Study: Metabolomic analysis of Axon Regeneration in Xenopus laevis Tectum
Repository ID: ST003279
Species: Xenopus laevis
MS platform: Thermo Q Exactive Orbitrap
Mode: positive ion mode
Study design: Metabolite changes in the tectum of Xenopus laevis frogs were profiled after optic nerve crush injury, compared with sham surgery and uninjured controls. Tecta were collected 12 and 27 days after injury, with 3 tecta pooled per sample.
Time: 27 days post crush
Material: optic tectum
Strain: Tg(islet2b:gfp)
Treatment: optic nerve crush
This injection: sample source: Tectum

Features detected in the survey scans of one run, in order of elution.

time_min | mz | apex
1.15 | 312.2883 | 2.0e5
1.15 | 326.3767 | 2.0e5
1.15 | 125.1070 | 2.0e5
1.15 | 146.9798 | 1.9e5
1.15 | 118.0861 | 1.8e5
1.15 | 393.2077 | 1.8e5
1.15 | 219.0942 | 1.8e5
1.15 | 132.0028 | 1.7e5
1.15 | 208.1172 | 1.7e5
1.15 | 270.2780 | 1.7e5
1.15 | 132.1015 | 1.6e5
1.15 | 141.1381 | 1.6e5
1.15 | 277.1128 | 1.5e5
1.15 | 459.3272 | 1.5e5
1.15 | 611.3725 | 1.5e5
1.15 | 616.4605 | 1.4e5
1.15 | 380.3353 | 1.4e5
1.15 | 752.5123 | 1.4e5
1.15 | 313.3199 | 1.4e5
1.15 | 564.3566 | 1.4e5
1.15 | 173.1067 | 1.3e5
1.15 | 139.1225 | 1.3e5
1.15 | 567.3462 | 1.2e5
1.15 | 581.3634 | 1.2e5
1.15 | 153.1381 | 1.2e5
1.15 | 338.2593 | 1.2e5
1.15 | 337.1449 | 1.2e5
1.15 | 285.2889 | 1.1e5
1.15 | 204.0582 | 1.1e5
1.15 | 702.5331 | 1.1e5
1.15 | 374.3401 | 1.1e5
1.16 | 261.1298 | 5.6e5
1.16 | 600.4655 | 2.2e5
1.16 | 630.4760 | 1.5e5
1.29 | 79.9900 | 1.7e6
1.29 | 88.1123 | 1.3e6
1.29 | 105.1103 | 9.8e5
1.29 | 95.0605 | 6.4e5
1.29 | 87.0919 | 5.4e5
1.29 | 121.0159 | 3.4e5
1.29 | 597.3371 | 3.4e5
1.29 | 587.2720 | 3.1e5
1.29 | 553.3111 | 2.8e5
1.29 | 641.3632 | 2.7e5
1.29 | 398.2395 | 2.6e5
1.29 | 631.2979 | 2.5e5
1.29 | 342.3351 | 2.3e5
1.29 | 537.3374 | 2.2e5
1.29 | 675.3240 | 1.9e5
1.29 | 449.2851 | 1.9e5
1.29 | 509.2852 | 1.9e5
1.29 | 443.3322 | 1.8e5
1.29 | 685.3890 | 1.8e5
1.29 | 527.2722 | 1.8e5
1.29 | 543.2461 | 1.7e5
1.29 | 581.3633 | 1.7e5
1.29 | 459.3270 | 1.7e5
1.29 | 81.9881 | 1.6e5
1.29 | 719.3499 | 1.5e5
1.29 | 69.0452 | 1.5e5
1.29 | 414.2132 | 1.5e5
1.29 | 453.1653 | 1.5e5
1.29 | 571.2981 | 1.4e5
1.29 | 688.5176 | 1.3e5
1.29 | 415.3010 | 1.3e5
1.29 | 302.2829 | 1.3e5
1.29 | 487.3581 | 1.3e5
1.29 | 519.3271 | 1.2e5
1.29 | 481.2596 | 1.2e5
1.29 | 669.4146 | 1.1e5
1.29 | 497.2334 | 1.1e5
1.30 | 240.1796 | 1.8e6
1.30 | 167.1536 | 1.7e6
1.30 | 421.3154 | 1.6e6
1.30 | 305.1557 | 1.6e6
1.30 | 460.2673 | 1.6e6
1.30 | 432.2785 | 1.5e6
1.30 | 576.4081 | 1.5e6
1.30 | 146.1170 | 1.5e6
1.30 | 532.3820 | 1.5e6
1.30 | 233.2003 | 1.4e6
1.30 | 430.2417 | 1.4e6
1.30 | 220.0894 | 1.3e6
1.30 | 353.1438 | 1.2e6
1.30 | 282.3143 | 1.1e6
1.30 | 620.4341 | 1.1e6
1.30 | 488.3560 | 1.1e6
1.30 | 263.0877 | 1.1e6
1.30 | 125.1070 | 1.0e6
1.30 | 476.3045 | 1.0e6
1.30 | 566.3429 | 1.0e6
1.30 | 610.3690 | 1.0e6
1.30 | 522.3171 | 9.4e5
1.30 | 346.3088 | 9.3e5
1.30 | 324.1497 | 9.3e5
1.30 | 664.4601 | 8.8e5
1.30 | 654.3950 | 8.6e5
1.30 | 228.2677 | 8.5e5
1.30 | 179.0631 | 8.4e5
1.30 | 483.1633 | 8.3e5
1.30 | 328.2315 | 8.3e5
1.30 | 277.1036 | 7.8e5
1.30 | 482.4030 | 7.7e5
1.30 | 438.3770 | 7.3e5
1.30 | 314.3038 | 6.8e5
1.30 | 478.2910 | 6.7e5
1.30 | 698.4211 | 6.7e5
1.30 | 394.3510 | 6.5e5
1.30 | 444.3298 | 6.5e5
1.30 | 326.3767 | 6.5e5
1.30 | 313.3199 | 6.5e5
1.30 | 139.1225 | 6.4e5
1.30 | 318.2778 | 6.3e5
1.30 | 299.1200 | 6.3e5
1.30 | 526.4291 | 6.3e5
1.30 | 399.2489 | 6.3e5
1.30 | 520.3305 | 6.1e5
1.30 | 708.4859 | 6.0e5
1.30 | 349.1817 | 5.9e5
1.30 | 181.0616 | 5.7e5
1.30 | 454.3718 | 5.7e5
1.30 | 468.3876 | 5.6e5
1.30 | 208.1172 | 5.5e5
1.30 | 570.4549 | 5.3e5
1.30 | 321.1295 | 5.1e5
1.30 | 173.1067 | 5.1e5
1.30 | 440.3562 | 5.1e5
1.30 | 118.1224 | 4.9e5
1.30 | 498.3978 | 4.9e5
1.30 | 410.3458 | 4.9e5
1.30 | 708.5084 | 4.9e5
1.30 | 268.2107 | 4.8e5
1.30 | 512.4135 | 4.7e5
1.30 | 299.3045 | 4.7e5
1.30 | 424.3614 | 4.7e5
1.30 | 365.1556 | 4.7e5
1.30 | 141.1381 | 4.7e5
1.30 | 271.2732 | 4.7e5
1.30 | 285.2888 | 4.7e5
1.30 | 348.3245 | 4.6e5
1.30 | 118.0861 | 4.5e5
1.30 | 102.1278 | 4.5e5
1.30 | 231.1264 | 4.4e5
1.30 | 273.1660 | 4.4e5
1.30 | 312.2882 | 4.3e5
1.30 | 219.0942 | 4.3e5
1.30 | 270.2780 | 4.3e5
1.30 | 144.9816 | 4.3e5
1.30 | 393.2077 | 4.3e5
1.30 | 123.0550 | 4.2e5
1.30 | 337.1449 | 4.1e5
1.30 | 484.3822 | 4.1e5
1.30 | 308.2418 | 4.1e5
1.30 | 396.3303 | 4.0e5
1.30 | 296.2934 | 4.0e5
1.30 | 182.1897 | 4.0e5
1.30 | 258.2781 | 3.9e5
1.30 | 123.0788 | 3.9e5
1.30 | 542.4237 | 3.9e5
1.30 | 277.1128 | 3.9e5
1.30 | 528.4084 | 3.9e5
1.30 | 429.3709 | 3.8e5
1.30 | 283.1740 | 3.8e5
1.30 | 100.1122 | 3.8e5
1.30 | 556.4395 | 3.7e5
1.30 | 366.3198 | 3.6e5
1.30 | 380.3353 | 3.5e5
1.30 | 251.1843 | 3.5e5
1.30 | 680.4774 | 3.4e5
1.30 | 81.0450 | 3.4e5
1.30 | 366.2906 | 3.4e5
1.30 | 564.3565 | 3.3e5
1.30 | 614.4811 | 3.3e5
1.30 | 752.5125 | 3.3e5
1.30 | 111.0916 | 3.3e5
1.30 | 368.4234 | 3.2e5
1.30 | 196.2053 | 3.2e5
1.30 | 473.2626 | 3.2e5
1.30 | 540.4237 | 3.2e5
1.30 | 400.3040 | 3.1e5
1.30 | 372.2575 | 3.1e5
1.30 | 742.4464 | 3.1e5
1.30 | 233.0776 | 3.0e5
1.30 | 434.2649 | 3.0e5
1.30 | 586.4499 | 3.0e5
1.30 | 409.1816 | 3.0e5
1.30 | 182.0542 | 2.9e5
1.30 | 786.4732 | 2.9e5
1.30 | 243.1546 | 2.9e5
1.30 | 352.1809 | 2.9e5
1.30 | 867.5221 | 2.9e5
1.30 | 572.4344 | 2.8e5
1.30 | 416.2835 | 2.8e5
1.30 | 493.3113 | 2.8e5
1.30 | 659.5803 | 2.8e5
1.30 | 658.5072 | 2.8e5
1.30 | 630.4760 | 2.7e5
1.30 | 440.4081 | 2.7e5
1.30 | 130.1587 | 2.7e5
1.30 | 242.2832 | 2.7e5
1.30 | 158.1534 | 2.6e5
1.30 | 600.4654 | 2.6e5
1.30 | 338.2593 | 2.5e5
1.30 | 352.3043 | 2.4e5
1.30 | 374.3400 | 2.4e5
1.30 | 204.0583 | 2.4e5
1.30 | 740.4327 | 2.4e5
1.30 | 449.3467 | 2.4e5
1.30 | 444.3066 | 2.4e5
1.30 | 698.5325 | 2.3e5
1.30 | 221.0734 | 2.3e5
1.30 | 608.3827 | 2.2e5
1.30 | 230.2469 | 2.2e5
1.30 | 153.1380 | 2.2e5
1.30 | 312.3611 | 2.2e5
1.30 | 173.0779 | 2.2e5
1.30 | 458.1432 | 2.1e5
1.30 | 132.1015 | 2.1e5
1.30 | 314.2159 | 2.1e5
1.30 | 387.0854 | 2.1e5
1.30 | 132.0028 | 2.1e5
1.30 | 616.4604 | 2.1e5
1.30 | 434.3106 | 2.0e5
1.30 | 483.2462 | 2.0e5
1.30 | 252.1432 | 1.9e5
1.30 | 437.2338 | 1.8e5
1.30 | 146.9798 | 1.8e5
1.30 | 634.4495 | 1.8e5
1.30 | 270.3143 | 1.8e5
1.30 | 148.0962 | 1.8e5
1.30 | 114.1276 | 1.8e5
1.30 | 164.0395 | 1.8e5
1.30 | 371.0906 | 1.8e5
1.30 | 342.1003 | 1.7e5
1.30 | 330.3139 | 1.7e5
1.30 | 644.4914 | 1.7e5
1.30 | 796.5383 | 1.7e5
1.30 | 453.2075 | 1.7e5
1.30 | 213.1377 | 1.7e5
1.30 | 222.1692 | 1.6e5
1.30 | 468.4391 | 1.6e5
1.30 | 91.0543 | 1.6e5
1.30 | 116.1068 | 1.6e5
1.30 | 358.2418 | 1.6e5
1.30 | 71.0819 | 1.6e5
1.30 | 277.0766 | 1.6e5
1.30 | 155.1537 | 1.6e5
1.30 | 202.1793 | 1.6e5
1.30 | 376.2571 | 1.6e5
1.30 | 452.3199 | 1.6e5
1.30 | 466.4083 | 1.6e5
1.30 | 422.3821 | 1.6e5
1.30 | 155.1439 | 1.5e5
1.30 | 702.5330 | 1.5e5
1.30 | 721.5036 | 1.5e5
1.30 | 326.2523 | 1.5e5
1.30 | 590.4235 | 1.5e5
1.30 | 280.1897 | 1.5e5
1.30 | 334.2856 | 1.5e5
1.30 | 415.2097 | 1.5e5
1.30 | 228.2313 | 1.4e5
1.30 | 402.2681 | 1.4e5
1.30 | 437.1915 | 1.4e5
1.30 | 946.7732 | 1.4e5
1.30 | 547.2780 | 1.4e5
1.30 | 106.0863 | 1.3e5
1.30 | 313.1972 | 1.3e5
1.30 | 245.1096 | 1.3e5
1.30 | 242.2467 | 1.3e5
1.30 | 568.4550 | 1.3e5
1.30 | 660.4862 | 1.3e5
1.30 | 376.3555 | 1.3e5
1.30 | 327.0719 | 1.3e5
1.30 | 722.5030 | 1.2e5
1.30 | 674.5021 | 1.2e5
1.30 | 540.4445 | 1.2e5
1.30 | 452.3925 | 1.2e5
1.30 | 214.2157 | 1.2e5
1.30 | 215.1246 | 1.2e5
1.30 | 362.3037 | 1.2e5
1.30 | 197.0936 | 1.2e5
1.30 | 127.1227 | 1.2e5
1.30 | 119.1177 | 1.2e5
1.30 | 496.4186 | 1.2e5
1.30 | 316.3196 | 1.2e5
1.30 | 652.4090 | 1.2e5
1.30 | 336.3096 | 1.2e5
1.30 | 186.1845 | 1.2e5
1.30 | 405.0516 | 1.1e5
1.30 | 546.3974 | 1.1e5
1.30 | 766.5280 | 1.1e5
1.30 | 830.4998 | 1.1e5
1.30 | 718.5277 | 1.1e5
1.30 | 114.0661 | 1.1e5
1.30 | 584.4705 | 1.1e5
1.30 | 272.2934 | 1.1e5
1.30 | 472.3613 | 1.1e5
1.43 | 206.0819 | 1.7e6
1.43 | 393.2840 | 1.6e6
1.43 | 233.2002 | 1.6e6
1.43 | 125.1070 | 1.6e6
1.43 | 349.1815 | 1.5e6
1.43 | 532.3818 | 1.5e6
1.43 | 263.0876 | 1.4e6
1.43 | 576.4078 | 1.3e6
1.43 | 328.2313 | 1.3e6
1.43 | 421.3151 | 1.3e6
1.43 | 488.3558 | 1.3e6
1.43 | 460.2670 | 1.3e6
1.43 | 220.0893 | 1.2e6
1.43 | 324.1496 | 1.2e6
1.43 | 228.2676 | 1.2e6
1.43 | 118.1224 | 1.1e6
1.43 | 353.1436 | 1.1e6
1.43 | 346.3087 | 1.1e6
1.43 | 522.3168 | 1.1e6
1.43 | 620.4339 | 1.1e6
1.43 | 566.3428 | 1.1e6
1.43 | 610.3687 | 1.0e6
1.43 | 118.0860 | 1.0e6
1.43 | 430.2415 | 9.8e5
1.43 | 440.4077 | 9.6e5
1.43 | 208.1170 | 8.8e5
1.43 | 654.3948 | 8.6e5
1.43 | 314.3037 | 8.6e5
1.43 | 144.9816 | 8.4e5
1.43 | 139.1224 | 8.3e5
1.43 | 444.3297 | 7.9e5
1.43 | 141.1380 | 7.6e5
1.43 | 313.3197 | 7.5e5
1.43 | 318.2776 | 7.3e5
1.43 | 100.1121 | 7.3e5
1.43 | 326.3765 | 6.6e5
1.43 | 312.2881 | 6.6e5
1.43 | 478.2907 | 6.6e5
1.43 | 296.2933 | 6.5e5
1.43 | 664.4598 | 6.5e5
1.43 | 483.1631 | 6.5e5
1.43 | 283.1737 | 6.4e5
1.43 | 520.3304 | 6.3e5
1.43 | 698.4208 | 6.2e5
1.43 | 179.0630 | 6.2e5
1.43 | 207.0743 | 6.1e5
1.43 | 708.4856 | 6.0e5
1.43 | 372.2574 | 5.9e5
1.43 | 438.3769 | 5.7e5
1.43 | 251.1842 | 5.6e5
1.43 | 285.2887 | 5.6e5
1.43 | 348.3243 | 5.5e5
1.43 | 482.4027 | 5.4e5
1.43 | 468.4389 | 5.2e5
1.43 | 366.2903 | 5.1e5
1.43 | 526.4288 | 5.1e5
1.43 | 271.2731 | 5.0e5
1.43 | 299.3044 | 5.0e5
1.43 | 468.3873 | 4.7e5
1.43 | 268.2105 | 4.7e5
1.43 | 258.2779 | 4.6e5
1.43 | 123.0550 | 4.5e5
1.43 | 454.3716 | 4.4e5
1.43 | 337.1447 | 4.4e5
1.43 | 399.2487 | 4.4e5
1.43 | 352.1808 | 4.4e5
1.43 | 277.1126 | 4.3e5
1.43 | 242.2830 | 4.3e5
1.43 | 394.3509 | 4.2e5
1.43 | 338.2592 | 4.2e5
1.43 | 153.1380 | 4.1e5
1.43 | 299.1198 | 4.0e5
1.43 | 173.1066 | 4.0e5
1.43 | 308.2417 | 3.9e5
1.43 | 219.0941 | 3.8e5
1.43 | 410.3456 | 3.7e5
1.43 | 400.3038 | 3.7e5
1.43 | 146.9797 | 3.6e5
1.43 | 196.2052 | 3.6e5
1.43 | 182.1896 | 3.6e5
1.43 | 498.3975 | 3.6e5
1.43 | 130.1586 | 3.5e5
1.43 | 542.4235 | 3.5e5
1.43 | 424.3611 | 3.5e5
1.43 | 434.2648 | 3.4e5
1.43 | 285.3267 | 3.3e5
1.43 | 231.1263 | 3.3e5
1.43 | 173.0777 | 3.2e5
1.43 | 564.3564 | 3.2e5
1.43 | 380.3351 | 3.2e5
1.43 | 368.4232 | 3.2e5
1.43 | 512.4133 | 3.2e5
1.43 | 708.5078 | 3.1e5
1.43 | 570.4547 | 3.1e5
1.43 | 440.3559 | 3.1e5
1.43 | 680.4772 | 3.0e5
1.43 | 484.3820 | 3.0e5
1.43 | 158.1533 | 3.0e5
1.43 | 742.4463 | 3.0e5
1.43 | 556.4392 | 2.9e5
1.43 | 119.1177 | 2.9e5
1.43 | 228.2312 | 2.8e5
1.43 | 91.0542 | 2.8e5
